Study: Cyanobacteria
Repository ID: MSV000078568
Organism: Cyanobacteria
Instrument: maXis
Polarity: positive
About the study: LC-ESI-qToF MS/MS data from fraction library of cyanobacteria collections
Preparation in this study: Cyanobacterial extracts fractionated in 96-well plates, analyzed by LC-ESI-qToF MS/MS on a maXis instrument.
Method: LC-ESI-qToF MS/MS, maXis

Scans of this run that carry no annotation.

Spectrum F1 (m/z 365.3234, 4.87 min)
strong (> 50 %)	363.250 363.213
medium (15–50 %)	363.172 362.241 361.323 351.190 351.018 349.164 337.200 336.225 336.171 332.180 322.190 321.226 319.300 319.186 317.252 313.179 291.191 291.164 289.337 272.107 269.181 267.161 258.939 237.177 224.094 221.164 220.127 196.918 184.030 183.118 178.129 139.134 133.104 121.099

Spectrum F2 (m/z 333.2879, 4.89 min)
strong (> 50 %)	331.187
weak (≤ 15 %)	331.131 319.293 319.087 315.214 315.158 313.161 310.105 304.976 302.085 294.091 292.051 291.188 286.175 285.230 285.031 275.991 267.174 258.277 256.052 255.171 250.114 239.053 223.095 215.143 199.135 195.151 194.110 189.169 187.111 187.024 162.085 158.912 153.084 119.089 110.972

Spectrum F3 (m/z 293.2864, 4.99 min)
strong (> 50 %)	291.226 291.191 279.280 275.198 261.262 258.193 256.183 255.130 247.206 247.059 245.030 243.032 237.151 231.170 227.203 227.164 223.133 214.918 199.155 195.096 193.086 177.126 161.132 160.131 158.934 156.999 149.130 147.120 142.126 135.078 133.105 125.096 122.071 119.087 107.048 101.950

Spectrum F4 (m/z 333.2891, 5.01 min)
strong (> 50 %)	331.188
medium (15–50 %)	246.157
weak (≤ 15 %)	331.136 321.708 313.171 299.125 298.115 297.929 288.201 271.016 270.024 257.149 253.959 253.922 253.889 253.148 250.936 247.165 233.931 227.011 217.114 211.109 209.115 207.097 185.938 179.962 172.978 164.794 156.941 139.123

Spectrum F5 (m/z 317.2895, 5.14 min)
strong (> 50 %)	315.192
medium (15–50 %)	315.223 299.197
weak (≤ 15 %)	301.177 300.197 296.194 287.085 282.130 280.115 277.998 276.166 275.040 273.171 266.112 265.184 259.173 254.130 237.162 221.241 217.126 208.977 199.096 198.944 197.049 187.120 162.974 146.101 133.095 133.072 132.082 129.128 121.060 45.973

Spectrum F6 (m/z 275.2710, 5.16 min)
strong (> 50 %)	163.148 135.117 133.102
medium (15–50 %)	273.205 273.179 259.208 257.187 255.191 245.077 242.208 241.201 235.173 221.157 217.153 215.143 197.023 186.095 150.955 149.133 122.062 121.100 121.067 119.088 109.099 107.086 105.071 97.061
weak (≤ 15 %)	273.147 239.173 194.072 191.145 183.178 173.131 136.114 131.089 92.060

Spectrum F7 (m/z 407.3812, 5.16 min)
strong (> 50 %)	405.265 405.168 366.134 363.159 347.983 347.097 345.120 337.171 333.195 331.183 315.182 294.901 291.097 245.087 225.132 201.041 167.998 163.077 157.056 121.838
medium (15–50 %)	405.220 361.235 352.295 350.167 329.232 275.202 262.712 200.903

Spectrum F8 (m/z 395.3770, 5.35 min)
strong (> 50 %)	307.188 267.155
medium (15–50 %)	393.258 378.270 377.264 335.092 320.141 317.214 315.188 308.193 295.198 282.163 236.191 235.132 213.157 162.103
weak (≤ 15 %)	393.032 383.279 371.207 353.180 347.197 337.203 329.206 316.188 311.147 293.171 227.161 221.161 213.096 197.107 193.191 181.121 179.158 165.056 161.101 121.101

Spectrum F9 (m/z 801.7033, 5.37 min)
strong (> 50 %)	798.395 734.188 732.754 731.150 722.974 722.353 717.980 714.328 713.589 699.689 688.858 683.422 670.160 640.744 630.881 608.867 608.258 601.071 598.858 591.311 543.876 533.118 528.259 525.742 515.252 490.301 468.214 462.779 421.203 404.259 361.243 339.183 219.118 153.087 133.993 132.989

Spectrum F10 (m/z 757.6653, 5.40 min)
strong (> 50 %)	714.924 695.197 672.331 668.395 644.326 643.589 631.211 628.135 608.735 586.753 567.244 555.229 496.826 431.242 421.220 418.903 418.248 407.189 397.237 395.268 374.200 355.150 354.929 337.187 332.170 301.063 294.928 230.127 226.879 197.119 195.079 188.087 161.026 150.101 142.062 117.067

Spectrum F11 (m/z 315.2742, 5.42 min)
strong (> 50 %)	315.277 313.202 313.188 313.123 299.206 280.245 272.114 271.209 269.152 263.205 239.192 234.883 189.027 162.136 106.083 93.071
medium (15–50 %)	301.335 284.035 280.088 277.212 275.119 273.123 259.144 254.108 250.933 248.133 247.128 219.844 219.107 214.917 213.128 211.224 205.192 157.965 137.097

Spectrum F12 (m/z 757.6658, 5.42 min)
strong (> 50 %)	753.534 734.948 716.094 666.770 664.886 544.869 530.755 508.814 462.925 462.292 437.221 428.001 417.121 396.155 384.180 383.151 375.247 365.274 355.202 337.102 332.170 328.215 318.235 315.158 313.180 302.179 281.192 271.163 270.973 257.136 247.093 243.116 235.208 229.072 217.070 151.075

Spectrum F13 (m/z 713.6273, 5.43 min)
strong (> 50 %)	710.393 703.631 689.276 687.292 669.350 664.819 662.334 638.143 592.037 530.177 525.496 441.145 430.903 387.244 372.155 365.194 325.176 223.133 221.161 200.046 181.121
medium (15–50 %)	613.190 552.751 395.229 393.257 333.161 225.141 132.987

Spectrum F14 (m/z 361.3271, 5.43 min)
strong (> 50 %)	359.215
medium (15–50 %)	359.260 359.182 343.190 342.696 341.187 341.157 339.943 327.267 327.012 315.193 309.125 308.147 304.039 300.148 294.218 286.306 282.909 281.198 274.176 239.170 233.104 227.956 226.951 223.095 197.055 195.118 187.049 182.108 181.097 179.073 163.110 163.070 147.125 129.115 121.060

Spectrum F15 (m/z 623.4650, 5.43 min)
strong (> 50 %)	621.664 621.354 621.044 574.164 545.041 541.188 526.254 524.311 522.554 513.848 489.288 462.078 445.208 436.194 424.898 411.266 403.151 399.107 396.888 391.177 381.233 347.217 336.189 335.252 324.831 319.183 319.112 300.160 265.200 265.142 246.103 227.143 181.040 175.038 137.060 129.067

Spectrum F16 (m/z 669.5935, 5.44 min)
strong (> 50 %)	667.288 667.217 652.554 618.939 584.470 559.852 555.866 553.959 547.748 547.212 533.049 511.195 494.319 483.242 454.157 442.136 425.851 424.230 412.691 379.937 375.224 358.212 354.161 337.166 320.044 315.188 288.928 251.141 243.094 235.132 179.012 171.062 158.967 109.106 105.067

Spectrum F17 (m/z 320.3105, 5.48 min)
strong (> 50 %)	318.240 301.212 242.283
medium (15–50 %)	302.216 301.252 279.103 276.150 273.294 267.161 244.103 243.283 241.193 240.986 240.026 238.939 235.168 216.069 180.992 177.089 162.976 161.061 151.107 134.868 125.044 105.034 99.059 44.911
weak (≤ 15 %)	281.122

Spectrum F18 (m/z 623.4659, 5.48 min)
strong (> 50 %)	620.441
medium (15–50 %)	621.373 620.395 620.356 605.401 603.402 574.784 566.921 548.321 546.310 545.570 542.990 537.791 499.112 479.161 415.189 404.171 365.068 359.226 353.805 350.221 350.176 334.065 303.231 300.914 299.084 291.229 282.902 279.240 271.143 269.028 259.112 225.051 224.151 224.094 147.042

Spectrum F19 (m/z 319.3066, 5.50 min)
strong (> 50 %)	301.212
medium (15–50 %)	243.289 242.282
weak (≤ 15 %)	317.210 305.219 303.217 302.217 299.098 291.806 280.991 269.981 259.083 250.105 248.274 246.193 243.103 231.145 220.121 203.951 193.103 185.019 174.102 163.978 163.031 151.077 147.120 147.086 143.084 141.920 121.101 108.016 107.048

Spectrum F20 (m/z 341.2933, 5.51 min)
strong (> 50 %)	339.341 339.257 326.263 323.201 317.177 311.221 292.133 285.015 284.085 281.161 277.209 273.093 265.181 263.198 233.076 219.118 188.917 181.169 162.973 157.016 147.030 144.944 141.070
medium (15–50 %)	335.194 310.175 302.147 276.208 275.195 257.190 244.143 205.155 201.038 197.057 181.124 174.065 171.114

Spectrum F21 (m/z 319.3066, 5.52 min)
strong (> 50 %)	301.213
medium (15–50 %)	317.203 317.168 302.220 273.185 243.286 242.278 160.143
weak (≤ 15 %)	316.228 314.709 303.224 296.194 291.259 278.246 277.180 274.113 272.180 265.145 258.974 253.154 233.061 217.205 209.055 199.127 193.023 188.087 178.126 175.098 162.978 159.115 154.024 153.070 147.122 138.977 123.076 111.951

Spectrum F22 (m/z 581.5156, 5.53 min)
strong (> 50 %)	579.372 579.238 541.049 532.773 519.220 511.303 510.345 507.186 506.138 498.103 494.097 473.269 451.117 446.871 439.103 419.135 406.366 376.064 371.176 347.182 331.185 319.232 314.148 301.187 292.242 273.178 253.087 243.115 215.090 202.089 183.097 181.091 157.083 155.073 145.061 142.064

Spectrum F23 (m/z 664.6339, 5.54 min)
strong (> 50 %)	649.477 649.061 647.399 608.400 591.393 589.266 584.701 581.304 567.305 449.276 415.215 407.181 372.169 366.179 365.121 342.920 341.205 336.200 331.981 331.180 313.207 303.092 294.167 291.155 272.148 255.019 246.934 242.282 237.165 233.185 223.142 176.079 172.092 169.100 147.081 123.113

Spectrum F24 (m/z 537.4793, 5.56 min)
strong (> 50 %)	279.194
medium (15–50 %)	535.330 531.777 526.970 494.155 480.464 476.491 459.169 456.190 425.247 393.190 342.154 323.227 315.206 300.183 293.225 280.200 271.147 257.085 242.285 215.086 214.105 209.127 206.059 205.064 184.105 168.085 162.024 142.074 113.099
weak (≤ 15 %)	535.749 295.092 281.098 233.146 208.144 186.082

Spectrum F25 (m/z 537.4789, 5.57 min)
strong (> 50 %)	279.192
weak (≤ 15 %)	535.799 535.286 534.524 534.377 528.992 523.359 520.146 494.265 485.248 481.210 480.486 471.126 466.403 455.315 454.042 450.897 436.655 425.214 411.742 408.088 360.181 318.934 317.171 316.898 311.108 287.142 280.192 271.157 247.161 243.289 242.283 170.088 167.068 156.076 122.102

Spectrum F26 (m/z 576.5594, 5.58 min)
strong (> 50 %)	559.386 319.225 279.192
medium (15–50 %)	574.346 560.384 559.464 558.412 547.231 509.263 467.982 453.144 340.948 321.241 320.230 316.002 302.170 301.171 277.242 233.191 214.125 188.158 133.086 121.062
weak (≤ 15 %)	573.320 569.250 561.420 473.997 349.190 334.145 301.215 259.099 222.851 180.059 163.115 147.110 87.875

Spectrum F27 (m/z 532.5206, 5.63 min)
strong (> 50 %)	515.362
medium (15–50 %)	516.365 509.344 507.486 501.289 495.806 491.236 483.133 476.721 474.482 459.204 454.204 401.228 400.149 363.049 351.030 342.206 339.884 321.209 317.192 303.148 298.173 286.162 277.226 267.126 187.033 179.086 177.111 173.127 163.060 150.132 134.109 127.036 120.979 106.130 105.055

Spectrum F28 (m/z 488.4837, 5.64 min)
strong (> 50 %)	472.334 471.329
medium (15–50 %)	481.364 468.964 441.254 427.182 424.854 418.875 411.165 411.060 403.180 394.181 381.195 377.281 376.883 370.139 359.202 351.906 337.709 327.221 317.185 308.086 300.159 239.124 234.741 233.193 233.110 222.979 221.099 193.056 177.112 176.095 140.874 133.090 111.044 51.965

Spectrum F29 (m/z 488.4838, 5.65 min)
strong (> 50 %)	471.330 405.000 367.178 359.209 335.190 276.941 213.038 188.128 182.081
medium (15–50 %)	485.353 472.374 457.258 456.526 421.105 390.162 380.046 365.122 350.896 349.169 338.883 321.241 291.162 289.927 289.182 265.074 251.138 234.199 225.942 203.108 193.122 189.035 186.136 177.105 169.077 165.088 155.064

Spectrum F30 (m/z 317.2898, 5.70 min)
strong (> 50 %)	315.221 315.193
medium (15–50 %)	315.154 301.211 298.149 273.155 254.114 233.083 232.858 227.149 199.135 198.911 187.078 186.948 171.044 163.110 137.095 97.044 86.029
